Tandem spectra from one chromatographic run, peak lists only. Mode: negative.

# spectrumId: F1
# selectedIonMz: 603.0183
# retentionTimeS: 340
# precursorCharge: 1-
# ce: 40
mass/charge, I(rel)
78.9593, 8
201.0719, 37
202.0788, 99
203.0872, 100
306.9701, 8
388.9751, 7
439.0017, 3
475.9820, 3
542.5707, 3
$$$$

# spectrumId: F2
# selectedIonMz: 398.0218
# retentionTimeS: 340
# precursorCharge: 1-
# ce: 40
mass/charge, I(rel)
78.9592, 8
96.9698, 17
146.1116, 3
201.0717, 37
202.0788, 100
203.0304, 3
203.0534, 3
203.0610, 3
203.0872, 84
313.0455, 8
378.4299, 3
392.2487, 3
$$$$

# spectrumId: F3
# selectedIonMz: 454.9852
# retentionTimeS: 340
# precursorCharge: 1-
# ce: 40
mass/charge, I(rel)
78.9593, 16
193.1591, 4
201.0715, 36
202.0788, 100
203.0872, 84
238.9102, 8
335.0659, 4
$$$$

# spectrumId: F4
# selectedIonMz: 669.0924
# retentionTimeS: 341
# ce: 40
mass/charge, I(rel)
54.0031, 4
78.9592, 8
90.0094, 4
96.9700, 5
152.9955, 5
201.0715, 47
202.0788, 100
203.0867, 90
241.0128, 4
306.8809, 4
321.3056, 4
333.0597, 21
514.1611, 4
606.9205, 4
$$$$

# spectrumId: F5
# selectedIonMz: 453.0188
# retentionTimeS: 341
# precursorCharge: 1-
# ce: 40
mass/charge, I(rel)
59.0873, 2
78.9592, 39
96.9698, 12
145.1270, 2
152.9961, 49
171.0073, 4
201.0715, 25
202.0788, 61
203.0869, 50
236.9030, 9
241.0122, 30
249.0931, 2
259.0247, 2
333.0598, 100
336.8142, 4
$$$$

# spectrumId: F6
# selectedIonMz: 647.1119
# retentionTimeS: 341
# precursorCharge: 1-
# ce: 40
mass/charge, I(rel)
96.9696, 5
109.0190, 4
176.9953, 3
201.0715, 39
202.0788, 100
203.0874, 96
277.9437, 4
333.0644, 5
$$$$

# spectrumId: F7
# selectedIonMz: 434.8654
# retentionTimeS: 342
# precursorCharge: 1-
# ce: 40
mass/charge, I(rel)
78.9592, 53
96.9697, 85
198.9032, 12
198.9193, 19
201.0718, 42
202.0788, 100
203.0871, 88
216.9281, 24
260.8552, 3
267.2817, 3
278.8716, 10
300.8602, 48
318.8749, 45
336.8867, 16
380.8208, 16
398.8301, 14
$$$$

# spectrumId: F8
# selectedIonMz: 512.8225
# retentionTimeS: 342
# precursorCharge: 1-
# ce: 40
mass/charge, I(rel)
78.9591, 5
201.0715, 35
202.0788, 100
203.0871, 82
218.8916, 5
236.9029, 10
260.7140, 3
280.8483, 41
282.1750, 3
298.8586, 54
307.7337, 3
316.8684, 45
414.8459, 31
417.3168, 3
453.7774, 3
$$$$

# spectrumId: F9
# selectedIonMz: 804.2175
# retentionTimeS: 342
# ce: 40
mass/charge, I(rel)
78.9592, 49
89.0246, 6
96.9698, 100
113.0252, 6
119.0353, 5
149.0487, 3
179.0561, 9
198.9172, 3
201.0717, 41
202.0788, 95
203.0871, 79
221.0676, 7
545.1708, 12
567.8262, 3
657.7010, 3
786.2183, 3
804.2192, 7
$$$$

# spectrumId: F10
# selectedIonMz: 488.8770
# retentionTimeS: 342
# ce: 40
mass/charge, I(rel)
78.9594, 12
96.9697, 71
158.9249, 3
176.9366, 23
194.9466, 59
201.0714, 40
202.0788, 100
203.0868, 85
249.7171, 3
292.9252, 8
443.2961, 3
443.5419, 3
$$$$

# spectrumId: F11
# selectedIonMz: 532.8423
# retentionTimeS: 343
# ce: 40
mass/charge, I(rel)
54.0751, 3
78.0622, 3
78.9590, 22
96.9696, 40
127.8824, 4
198.9200, 16
201.0713, 37
202.0788, 100
202.9783, 3
203.0865, 91
216.9287, 13
278.8691, 4
300.8646, 19
318.8765, 20
336.8871, 37
398.8304, 5
416.8381, 8
493.9424, 3
494.2843, 3
$$$$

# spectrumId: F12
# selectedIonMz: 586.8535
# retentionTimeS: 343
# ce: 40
mass/charge, I(rel)
78.9593, 6
96.9697, 20
132.0022, 3
176.9364, 7
194.9463, 18
201.0715, 40
202.0788, 100
202.1027, 4
203.0873, 81
292.9241, 10
442.9611, 3
$$$$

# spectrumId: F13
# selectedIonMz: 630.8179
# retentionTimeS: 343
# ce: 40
mass/charge, I(rel)
78.9594, 19
96.9695, 17
198.9174, 5
201.0712, 37
202.0788, 100
203.0871, 78
216.9286, 7
300.8649, 12
318.8779, 8
336.8884, 21
391.0034, 3
415.9862, 3
431.9372, 4
434.8658, 6
472.6575, 3
$$$$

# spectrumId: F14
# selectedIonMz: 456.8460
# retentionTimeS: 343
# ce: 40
mass/charge, I(rel)
73.9978, 1
78.9591, 22
96.9697, 19
98.8962, 1
113.1187, 1
198.9178, 5
201.0715, 43
201.0956, 2
202.0788, 100
202.9774, 2
203.0872, 88
216.9298, 6
278.8592, 2
300.8663, 6
318.8773, 4
322.8481, 3
340.8564, 2
348.0212, 2
358.8263, 4
402.8152, 5
420.8263, 5
426.8893, 2
$$$$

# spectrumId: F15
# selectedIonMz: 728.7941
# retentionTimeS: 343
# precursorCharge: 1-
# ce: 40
mass/charge, I(rel)
67.9640, 2
78.9590, 4
90.9232, 2
96.9700, 4
201.0715, 46
202.0788, 100
202.9785, 2
203.0869, 95
219.0812, 2
287.2884, 2
300.8652, 2
318.8770, 4
336.8893, 4
434.8594, 3
630.3384, 2
$$$$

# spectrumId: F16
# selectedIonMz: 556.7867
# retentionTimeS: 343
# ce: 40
mass/charge, I(rel)
51.0545, 1
78.9593, 11
96.9696, 3
194.9166, 2
201.0714, 45
202.0788, 100
202.1033, 3
202.1145, 2
202.9769, 2
203.0872, 89
219.0817, 3
236.9022, 2
258.8849, 6
320.8401, 8
342.8240, 5
360.8323, 17
360.9695, 2
440.7974, 13
458.8064, 7
$$$$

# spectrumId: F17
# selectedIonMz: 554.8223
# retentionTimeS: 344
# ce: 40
mass/charge, I(rel)
78.9592, 23
96.9697, 16
158.9259, 2
179.8132, 2
180.9081, 2
198.9178, 6
201.0714, 45
202.0536, 2
202.0788, 100
203.0870, 92
203.1220, 2
216.9278, 4
278.8604, 6
300.8593, 7
318.8755, 3
322.8506, 3
336.8884, 3
358.8238, 14
376.8395, 4
402.8127, 6
420.8196, 10
438.8312, 5
456.8048, 7
509.0823, 2
$$$$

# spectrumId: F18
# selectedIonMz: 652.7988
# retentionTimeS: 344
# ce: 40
mass/charge, I(rel)
66.0405, 2
78.9591, 8
96.9698, 9
116.9468, 2
119.8814, 2
172.2231, 2
198.9177, 2
201.0712, 43
202.0788, 100
203.0870, 85
300.8637, 3
318.8752, 2
322.8470, 2
358.8262, 2
402.8109, 4
420.8186, 6
438.8347, 5
456.8515, 8
463.8927, 2
$$$$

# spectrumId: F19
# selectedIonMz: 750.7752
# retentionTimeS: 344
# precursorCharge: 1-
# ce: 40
mass/charge, I(rel)
59.9343, 1
72.9550, 2
78.9591, 4
96.9698, 6
155.9981, 2
198.1305, 2
198.9177, 3
201.0715, 47
202.0788, 100
202.1145, 2
203.0871, 89
300.8607, 2
402.8115, 2
420.8158, 3
456.8466, 9
527.6349, 2
612.3478, 2
$$$$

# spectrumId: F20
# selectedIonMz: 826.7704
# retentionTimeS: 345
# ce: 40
mass/charge, I(rel)
68.9668, 1
69.0021, 2
96.9699, 4
201.0713, 45
202.0282, 2
202.0788, 100
203.0870, 90
206.1834, 1
219.0811, 2
331.1784, 2
$$$$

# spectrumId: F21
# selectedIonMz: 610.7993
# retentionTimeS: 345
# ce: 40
mass/charge, I(rel)
201.0714, 43
201.8518, 2
202.0788, 100
203.0868, 92
236.9024, 2
280.8477, 3
298.8582, 4
316.8725, 2
329.2744, 2
414.8473, 6
556.5227, 2
$$$$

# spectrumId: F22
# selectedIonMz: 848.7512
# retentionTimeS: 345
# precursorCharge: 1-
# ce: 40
mass/charge, I(rel)
78.9593, 3
176.9372, 2
201.0715, 44
202.0280, 2
202.0535, 3
202.0581, 1
202.0788, 100
202.9762, 2
203.0874, 96
219.0826, 2
245.7285, 2
346.9114, 2
420.8115, 2
456.8453, 3
554.8099, 3
814.9238, 2
$$$$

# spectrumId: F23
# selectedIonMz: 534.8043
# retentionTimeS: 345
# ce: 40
mass/charge, I(rel)
78.9591, 58
96.9696, 24
111.0202, 4
138.9808, 3
150.9800, 2
158.9253, 10
201.0714, 38
202.0788, 100
203.0871, 91
211.0002, 7
236.9041, 4
272.9579, 3
280.0244, 2
290.9683, 3
320.8412, 3
323.0289, 49
326.6522, 2
338.8499, 3
384.9839, 5
436.8297, 3
$$$$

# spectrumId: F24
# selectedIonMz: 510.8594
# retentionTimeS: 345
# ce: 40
mass/charge, I(rel)
78.9592, 6
86.0370, 2
96.9699, 5
124.9316, 2
138.9747, 1
198.9166, 2
201.0343, 2
201.0717, 37
202.0788, 100
203.0531, 2
203.0870, 84
211.2130, 1
216.9294, 5
314.9049, 2
445.7026, 1
$$$$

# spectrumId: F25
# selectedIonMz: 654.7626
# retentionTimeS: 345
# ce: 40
mass/charge, I(rel)
78.9593, 4
84.9908, 2
201.0495, 3
201.0717, 42
202.0788, 100
202.9794, 2
203.0873, 93
360.8343, 3
440.7973, 2
458.8089, 5
540.4964, 2
606.9411, 2
$$$$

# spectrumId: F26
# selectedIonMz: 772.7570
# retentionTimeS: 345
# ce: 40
mass/charge, I(rel)
78.9594, 6
92.1160, 2
96.9700, 3
201.0303, 1
201.0717, 42
202.0535, 2
202.0788, 100
203.0870, 93
424.7980, 7
442.7975, 3
460.8199, 2
478.8311, 3
549.6470, 2
558.7908, 2
576.8037, 3
$$$$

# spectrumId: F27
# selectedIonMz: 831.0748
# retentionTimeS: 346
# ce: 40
mass/charge, I(rel)
73.0396, 3
78.9590, 21
96.9700, 12
168.0866, 3
201.0718, 48
202.0788, 100
203.0869, 89
291.8460, 4
322.0437, 15
442.0053, 12
$$$$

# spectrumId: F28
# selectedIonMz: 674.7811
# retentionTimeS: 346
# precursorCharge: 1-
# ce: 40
mass/charge, I(rel)
65.0564, 3
78.9591, 19
96.9698, 5
127.8770, 4
201.0713, 47
202.0788, 100
203.0868, 95
324.7938, 4
424.7955, 11
442.8002, 11
460.8182, 11
478.8250, 4
522.7695, 4
540.7804, 4
$$$$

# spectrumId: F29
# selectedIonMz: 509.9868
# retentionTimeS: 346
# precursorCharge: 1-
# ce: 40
mass/charge, I(rel)
78.9593, 42
96.9697, 6
156.9362, 5
201.0719, 42
202.0788, 100
203.0872, 90
239.7314, 3
335.6873, 3
412.0110, 20
$$$$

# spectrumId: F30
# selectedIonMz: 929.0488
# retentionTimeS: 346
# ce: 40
mass/charge, I(rel)
96.9696, 5
201.0714, 43
202.0788, 100
203.0527, 3
203.0872, 86
322.0470, 6
442.0022, 4
653.2145, 4
713.8944, 4
718.8048, 3
$$$$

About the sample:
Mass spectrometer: Thermo Orbitrap Exploris 120
Run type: pooled QC
Sample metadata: chromatography: HILIC; Atlantis Premier BEH Z-HILIC Column (2.1 × 100 mm, 1.7 μm); material: Tumor cells
Study: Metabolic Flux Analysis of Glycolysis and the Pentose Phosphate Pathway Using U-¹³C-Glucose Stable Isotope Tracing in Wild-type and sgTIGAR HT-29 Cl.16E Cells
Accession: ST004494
